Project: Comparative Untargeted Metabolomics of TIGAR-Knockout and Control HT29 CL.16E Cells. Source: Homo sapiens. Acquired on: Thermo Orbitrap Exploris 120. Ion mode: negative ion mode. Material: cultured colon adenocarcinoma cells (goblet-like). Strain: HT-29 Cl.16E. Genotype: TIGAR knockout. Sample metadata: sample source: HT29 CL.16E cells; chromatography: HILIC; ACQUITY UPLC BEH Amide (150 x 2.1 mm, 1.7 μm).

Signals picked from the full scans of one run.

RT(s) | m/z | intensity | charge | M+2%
38 | 84.9512 | 3.0e6 | - | -
38 | 483.1514 | 1.4e6 | 1 | -
38 | 519.1491 | 9.3e5 | - | -
38 | 388.2521 | 6.2e5 | 1 | -
38 | 242.0701 | 5.4e5 | - | -
39 | 153.9815 | 4.9e6 | - | -
39 | 243.4984 | 4.2e6 | 1 | -
39 | 207.0121 | 3.7e6 | 1 | 5
39 | 112.9857 | 2.0e6 | - | -
39 | 225.0452 | 1.7e6 | - | -
39 | 390.2678 | 1.2e6 | 1 | -
39 | 240.0561 | 8.1e5 | - | -
39 | 126.9082 | 6.8e5 | - | -
39 | 489.0075 | 1.3e6 | - | -
39 | 273.1344 | 8.1e5 | 1 | -
39 | 794.5065 | 6.7e5 | - | -
39 | 367.0640 | 5.4e5 | 1 | -
39 | 396.1458 | 4.8e5 | - | -
40 | 153.9816 | 6.2e6 | - | -
40 | 188.0386 | 2.7e6 | - | -
40 | 791.4869 | 2.5e6 | 1 | -
40 | 244.0002 | 1.1e6 | - | -
40 | 488.0039 | 6.2e6 | - | -
40 | 793.5032 | 1.3e6 | - | -
40 | 188.0387 | 3.1e6 | - | -
40 | 80.9652 | 2.5e6 | - | -
40 | 227.9972 | 2.0e6 | - | -
40 | 773.5339 | 1.7e6 | 1 | 15
41 | 110.9758 | 6.2e5 | - | -
41 | 745.5027 | 2.4e6 | 1 | 12
41 | 137.0244 | 6.3e5 | - | -
41 | 138.0560 | 5.6e5 | - | -
41 | 717.4712 | 7.1e5 | 1 | -
41 | 476.2781 | 6.1e5 | 1 | -
41 | 425.1229 | 5.6e5 | 1 | -
41 | 474.2624 | 5.3e5 | - | -
41 | 339.0650 | 5.5e6 | 1 | 4
41 | 204.9812 | 5.2e6 | 1 | 5
41 | 182.0459 | 4.1e6 | 1 | -
41 | 373.1360 | 6.3e5 | - | -
41 | 174.0230 | 5.2e5 | - | -
42 | 161.9136 | 1.1e6 | - | -
42 | 84.9512 | 9.7e5 | - | -
42 | 264.1089 | 6.5e5 | 1 | -
42 | 122.9758 | 1.1e6 | - | -
42 | 325.1576 | 6.8e5 | 1 | -
42 | 182.0207 | 5.6e5 | - | -
42 | 146.9660 | 3.0e6 | - | -
42 | 228.0262 | 1.4e6 | 1 | -
42 | 354.1082 | 7.2e5 | 1 | -
42 | 369.0559 | 5.8e5 | - | -
43 | 133.9917 | 7.9e5 | - | -
43 | 125.0163 | 1.2e6 | - | -
43 | 351.0327 | 6.5e5 | 1 | -
43 | 269.1391 | 3.4e6 | 1 | -
44 | 125.0164 | 1.6e6 | - | -
44 | 197.0011 | 8.8e5 | 1 | 28
44 | 557.3003 | 8.8e5 | 1 | -
44 | 127.0134 | 5.0e5 | - | -
45 | 122.9758 | 4.7e6 | - | -
45 | 119.0170 | 1.6e6 | - | -
45 | 277.1446 | 1.0e6 | 1 | -
45 | 135.0122 | 2.1e6 | 1 | 4
45 | 200.0023 | 2.0e6 | - | -
45 | 181.0506 | 1.7e6 | 1 | -
45 | 271.2279 | 8.8e5 | 1 | -
45 | 199.0612 | 2.5e6 | 1 | -
45 | 116.9286 | 1.7e6 | - | -
46 | 137.9406 | 3.7e6 | - | -
46 | 745.5027 | 1.1e6 | 1 | -
46 | 140.9863 | 9.8e5 | - | -
46 | 79.9573 | 6.9e5 | - | -
46 | 300.0878 | 5.2e5 | - | -
46 | 122.9758 | 5.3e6 | - | -
46 | 747.5184 | 2.7e6 | 1 | 10
46 | 719.4870 | 1.0e6 | 1 | -
46 | 276.0297 | 8.1e5 | - | -
46 | 181.0507 | 2.3e6 | 1 | -
46 | 155.0714 | 6.1e5 | - | -
46 | 717.4713 | 6.0e5 | 1 | -
46 | 349.0784 | 5.4e5 | - | -
46 | 482.2944 | 8.0e5 | 1 | -
46 | 210.9996 | 5.3e5 | - | -
47 | 268.0439 | 2.2e6 | 1 | -
47 | 241.0250 | 7.1e5 | - | -
47 | 284.0179 | 8.0e5 | - | -
47 | 258.0229 | 5.8e5 | - | -
47 | 79.9573 | 5.6e5 | - | -
47 | 137.9406 | 4.4e6 | - | -
47 | 180.8421 | 1.7e6 | - | -
47 | 206.0516 | 8.7e5 | - | -
47 | 411.1033 | 7.3e5 | - | -
47 | 284.9745 | 3.0e6 | 1 | 83
47 | 140.9193 | 2.6e6 | - | -
47 | 178.8441 | 1.7e6 | - | -
47 | 221.5077 | 5.7e5 | - | -
47 | 390.0665 | 5.0e5 | - | -
48 | 202.0788 | 4.8e6 | 1 | -
48 | 405.0953 | 3.6e6 | 1 | 9
48 | 142.9173 | 2.6e6 | - | -
48 | 182.8251 | 1.5e6 | - | -
48 | 203.0866 | 1.4e6 | - | -
48 | 183.9675 | 1.2e6 | - | -
48 | 180.8270 | 8.4e5 | - | -
48 | 112.9611 | 1.4e6 | - | -
48 | 403.0489 | 8.8e5 | - | -
48 | 71.0138 | 7.1e5 | - | -
48 | 595.1772 | 6.9e5 | - | -
49 | 353.0483 | 5.1e6 | 1 | 5
49 | 122.9758 | 4.9e6 | - | -
49 | 221.0222 | 1.9e6 | 1 | -
49 | 162.9579 | 1.9e6 | - | -
49 | 302.9464 | 7.0e5 | - | -
49 | 300.9484 | 6.2e5 | - | -
49 | 611.1510 | 5.4e5 | - | -
49 | 356.2622 | 5.9e6 | 1 | 7
49 | 354.2466 | 4.2e6 | 1 | 7
49 | 115.0401 | 3.7e6 | 1 | -
49 | 99.0088 | 1.3e6 | - | -
49 | 114.9582 | 4.9e5 | - | -
49 | 137.9406 | 4.5e6 | - | -
49 | 151.0071 | 7.8e5 | - | -
49 | 164.9550 | 7.0e5 | - | -
50 | 342.2466 | 1.7e6 | 1 | -
50 | 534.2859 | 1.1e6 | 1 | -
50 | 556.2685 | 5.4e5 | - | -
50 | 251.1418 | 2.0e6 | 1 | -
50 | 119.0170 | 2.4e6 | - | -
50 | 447.1340 | 1.6e6 | 1 | -
50 | 221.0820 | 5.1e5 | - | -
51 | 472.2186 | 3.1e6 | 1 | 11
51 | 314.2161 | 7.5e5 | - | -
51 | 206.0207 | 6.9e5 | - | -
51 | 299.1419 | 2.4e6 | 1 | -
51 | 181.0507 | 2.2e6 | 1 | -
51 | 116.9286 | 2.1e6 | - | -
51 | 196.0171 | 1.3e6 | 1 | 30
51 | 198.5134 | 1.0e6 | 2 | -
51 | 271.2279 | 5.4e5 | - | -
51 | 211.0361 | 3.3e6 | 1 | -
52 | 210.9996 | 9.7e5 | - | -
52 | 420.0155 | 6.2e5 | 1 | -
52 | 327.2331 | 1.1e6 | - | -
52 | 520.1071 | 5.1e5 | 1 | -
52 | 116.9286 | 2.2e6 | - | -
53 | 388.1549 | 4.1e6 | 1 | 4
53 | 236.1054 | 2.1e6 | 1 | -
53 | 221.1547 | 1.2e6 | 1 | -
53 | 433.3320 | 6.5e5 | 1 | -
53 | 375.0994 | 5.2e5 | - | -
53 | 538.4112 | 7.9e5 | 1 | -
53 | 373.1015 | 5.5e5 | - | -
53 | 139.0765 | 4.1e6 | - | -
53 | 154.9474 | 5.6e5 | - | -
54 | 76.9700 | 4.7e6 | - | -
54 | 119.0170 | 2.5e6 | - | -
54 | 181.0507 | 1.7e6 | - | -
54 | 129.0194 | 5.7e5 | - | -
54 | 172.9579 | 4.8e5 | - | -
54 | 112.9856 | 5.4e5 | - | -
54 | 303.2330 | 5.2e5 | 1 | -
55 | 311.2956 | 1.1e6 | 1 | -
55 | 409.3108 | 1.1e6 | 1 | -
55 | 385.2525 | 9.3e5 | 1 | -
56 | 917.1948 | 1.1e6 | 1 | -
56 | 641.3655 | 7.3e5 | 1 | -
56 | 213.0517 | 3.2e6 | - | -
56 | 853.1824 | 1.7e6 | 1 | -
56 | 805.1648 | 7.8e5 | 1 | -
56 | 981.2070 | 5.3e5 | 1 | -
56 | 789.1702 | 3.4e6 | 1 | -
56 | 366.0300 | 9.5e5 | 1 | 66
56 | 741.1526 | 9.3e5 | 1 | -
56 | 139.9381 | 8.8e5 | - | -
56 | 250.1450 | 5.7e5 | - | -
57 | 725.1577 | 4.1e6 | 1 | 5
57 | 677.1399 | 1.2e6 | 1 | -
57 | 215.0925 | 6.1e5 | - | -
57 | 209.0949 | 6.1e5 | - | -
57 | 661.1453 | 4.1e6 | 1 | 9
57 | 279.2330 | 3.9e6 | 1 | -
57 | 269.2486 | 2.5e6 | 1 | -
57 | 267.2330 | 1.1e6 | 1 | -
57 | 613.1279 | 1.0e6 | - | -
57 | 165.0409 | 1.0e6 | - | -
57 | 239.0597 | 9.3e5 | - | -
57 | 170.9969 | 8.3e5 | - | -
57 | 597.1328 | 3.6e6 | 1 | 21
57 | 119.0170 | 2.9e6 | - | -
57 | 535.1325 | 8.6e5 | 1 | -
57 | 244.1377 | 7.6e5 | - | -
57 | 91.0220 | 6.7e5 | - | -
57 | 137.9406 | 5.2e6 | - | -
57 | 223.0284 | 1.6e6 | - | -
57 | 605.4058 | 1.3e6 | 1 | -
57 | 99.0088 | 8.2e5 | - | -
57 | 515.1260 | 5.0e5 | - | -
57 | 277.1811 | 4.9e5 | - | -
58 | 202.0788 | 3.4e6 | 1 | -
58 | 253.2174 | 3.0e6 | 1 | 26
